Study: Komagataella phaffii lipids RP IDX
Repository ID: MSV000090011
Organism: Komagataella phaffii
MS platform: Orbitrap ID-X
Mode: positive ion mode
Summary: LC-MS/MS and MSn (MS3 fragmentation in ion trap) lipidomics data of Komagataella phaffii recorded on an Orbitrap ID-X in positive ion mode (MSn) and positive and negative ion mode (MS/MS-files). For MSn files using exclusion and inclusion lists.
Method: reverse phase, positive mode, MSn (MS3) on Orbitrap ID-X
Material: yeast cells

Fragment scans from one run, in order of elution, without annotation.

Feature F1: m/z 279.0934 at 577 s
279.094   1.000, 218.997   0.164, 251.034   0.142, 223.021   0.120, 149.020   0.084, 195.050   0.059, 167.107   0.043, 232.939   0.036, 178.184   0.021, 201.037   0.019

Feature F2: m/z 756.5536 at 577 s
496.387   1.000, 500.343   0.653, 573.475   0.302, 518.458   0.211, 422.432   0.172, 478.257   0.162, 619.829   0.153, 478.693   0.135, 477.921   0.111, 688.704   0.110

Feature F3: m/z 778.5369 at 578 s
595.524   1.000, 146.975   0.395, 719.674   0.294, 184.039   0.255, 719.343   0.242, 573.599   0.237, 596.097   0.118, 86.035   0.111, 720.522   0.107, 463.235   0.053

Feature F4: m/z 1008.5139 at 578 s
804.556   1.000, 621.429   0.543, 621.885   0.187, 805.594   0.157, 872.670   0.134, 872.301   0.129, 599.501   0.121, 962.621   0.120, 804.079   0.070, 380.713   0.065

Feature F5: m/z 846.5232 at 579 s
778.583   1.000, 719.464   0.344, 595.415   0.319, 778.242   0.077, 146.929   0.072, 596.167   0.059, 597.229   0.057, 779.522   0.056, 779.029   0.056, 488.922   0.045

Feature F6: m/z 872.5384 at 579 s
804.581   1.000, 745.622   0.368, 621.482   0.349, 599.539   0.123, 146.959   0.099, 805.114   0.076, 621.990   0.075, 872.547   0.036, 805.516   0.027, 622.362   0.022

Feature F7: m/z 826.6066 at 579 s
184.096   1.000, 782.597   0.649, 739.540   0.122, 783.024   0.067, 325.250   0.035, 758.336   0.024, 621.553   0.023, 459.282   0.022, 783.526   0.022, 548.472   0.022

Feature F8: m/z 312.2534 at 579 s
183.157   1.000, 121.060   0.396, 107.932   0.166, 193.093   0.113, 89.001   0.087, 164.859   0.085, 95.064   0.073, 108.989   0.071, 294.241   0.071, 145.178   0.040

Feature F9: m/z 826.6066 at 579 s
782.653   1.000, 739.476   0.611, 758.565   0.103, 570.254   0.084, 740.500   0.046, 783.438   0.043, 690.809   0.026, 808.678   0.023, 461.189   0.023, 740.157   0.020

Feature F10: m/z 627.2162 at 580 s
356.055   1.000, 372.080   0.756, 355.117   0.643, 371.125   0.446, 223.034   0.327, 430.144   0.205, 223.970   0.197, 284.991   0.166, 299.072   0.148, 446.121   0.140

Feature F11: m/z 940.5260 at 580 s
804.616   1.000, 621.614   0.304, 745.418   0.231, 805.327   0.099, 804.202   0.086, 745.727   0.084, 147.023   0.065, 622.461   0.057, 872.399   0.035, 396.771   0.029

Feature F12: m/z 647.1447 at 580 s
630.434   1.000, 169.120   0.932, 591.341   0.927, 220.261   0.886, 345.197   0.642, 88.986   0.439

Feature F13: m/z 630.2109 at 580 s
374.052   1.000, 375.047   0.997, 358.004   0.920, 359.380   0.646, 434.032   0.584, 301.993   0.567, 356.193   0.487, 224.188   0.377, 288.887   0.342, 225.054   0.339

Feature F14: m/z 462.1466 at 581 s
429.172   1.000, 359.088   0.832, 445.084   0.652, 341.089   0.361, 73.007   0.141, 91.017   0.086, 225.257   0.065, 149.148   0.058, 428.727   0.049, 429.882   0.047

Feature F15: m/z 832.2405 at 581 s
354.955   1.000, 355.306   0.510, 340.909   0.193, 358.889   0.173, 133.054   0.145, 745.528   0.140, 284.889   0.139, 486.782   0.123, 791.294   0.120, 514.752   0.096

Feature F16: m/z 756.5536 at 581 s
496.358   1.000, 500.344   0.895, 478.406   0.581, 573.503   0.309, 518.393   0.243, 620.265   0.184, 534.934   0.158, 496.768   0.148, 620.897   0.139, 716.697   0.129

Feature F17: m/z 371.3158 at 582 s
129.069   1.000, 146.975   0.558, 111.088   0.401, 101.116   0.147, 284.953   0.103, 70.996   0.065, 355.122   0.065, 164.947   0.061, 354.738   0.060, 259.152   0.054

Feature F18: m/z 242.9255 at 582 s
106.923   1.000, 183.111   0.345, 177.971   0.315, 201.009   0.281, 226.174   0.280, 193.066   0.160, 156.894   0.150, 137.097   0.147, 99.068   0.134, 201.993   0.114

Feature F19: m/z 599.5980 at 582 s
81.074   1.000, 95.130   0.890, 109.133   0.465, 93.100   0.373, 135.124   0.222, 133.093   0.187, 121.054   0.175, 175.151   0.141, 78.984   0.137, 137.085   0.134

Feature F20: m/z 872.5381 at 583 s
804.597   1.000, 745.586   0.334, 621.495   0.318, 146.948   0.114, 805.343   0.066, 599.412   0.059, 622.366   0.037, 621.858   0.032, 826.263   0.025, 746.016   0.024

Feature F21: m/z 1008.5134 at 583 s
804.591   1.000, 745.524   0.232, 621.498   0.195, 622.284   0.146, 804.967   0.106, 622.816   0.090, 746.603   0.079, 822.684   0.077, 864.704   0.076, 621.830   0.071

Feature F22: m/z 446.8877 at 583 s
242.857   1.000, 106.955   0.306, 174.835   0.248, 342.900   0.184, 364.815   0.128, 360.830   0.095, 149.050   0.086, 295.990   0.079, 306.324   0.077, 278.160   0.076

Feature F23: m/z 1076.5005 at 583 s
804.678   1.000, 745.509   0.328, 621.461   0.156, 599.376   0.081, 805.631   0.073, 826.351   0.067, 746.491   0.058, 668.967   0.055, 542.953   0.054, 915.491   0.053

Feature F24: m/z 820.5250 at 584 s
761.409   1.000, 761.831   0.279, 488.691   0.123, 183.885   0.118, 569.837   0.117, 238.052   0.097, 229.061   0.092, 622.932   0.086, 249.308   0.079, 563.171   0.078

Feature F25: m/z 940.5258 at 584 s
804.593   1.000, 745.513   0.519, 621.513   0.398, 599.626   0.125, 826.441   0.082, 790.910   0.053, 135.023   0.050, 863.253   0.050, 467.233   0.048, 106.093   0.045

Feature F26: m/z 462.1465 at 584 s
359.012   1.000, 429.027   0.927, 445.094   0.911, 341.029   0.669, 73.042   0.197, 149.031   0.101, 418.093   0.063, 343.124   0.059, 427.095   0.058, 91.082   0.058

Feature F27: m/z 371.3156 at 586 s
147.021   1.000, 129.037   0.835, 111.097   0.520, 101.102   0.308, 355.168   0.180, 91.004   0.054, 268.773   0.045, 268.294   0.045, 259.182   0.043, 240.980   0.040

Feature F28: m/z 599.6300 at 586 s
81.065   1.000, 95.107   0.907, 109.086   0.409, 107.146   0.300, 93.102   0.288, 83.109   0.245, 97.090   0.222, 123.088   0.215, 78.943   0.175, 133.123   0.162

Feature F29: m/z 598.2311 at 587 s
95.075   1.000, 81.089   0.791, 109.066   0.334, 123.073   0.233, 121.153   0.226, 93.035   0.215, 107.069   0.180, 133.159   0.141, 83.065   0.134, 135.097   0.123

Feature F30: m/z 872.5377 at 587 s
804.658   1.000, 621.553   0.469, 745.454   0.235, 146.890   0.210, 745.756   0.173, 464.476   0.079, 386.206   0.043, 430.781   0.038, 600.616   0.033, 552.881   0.032
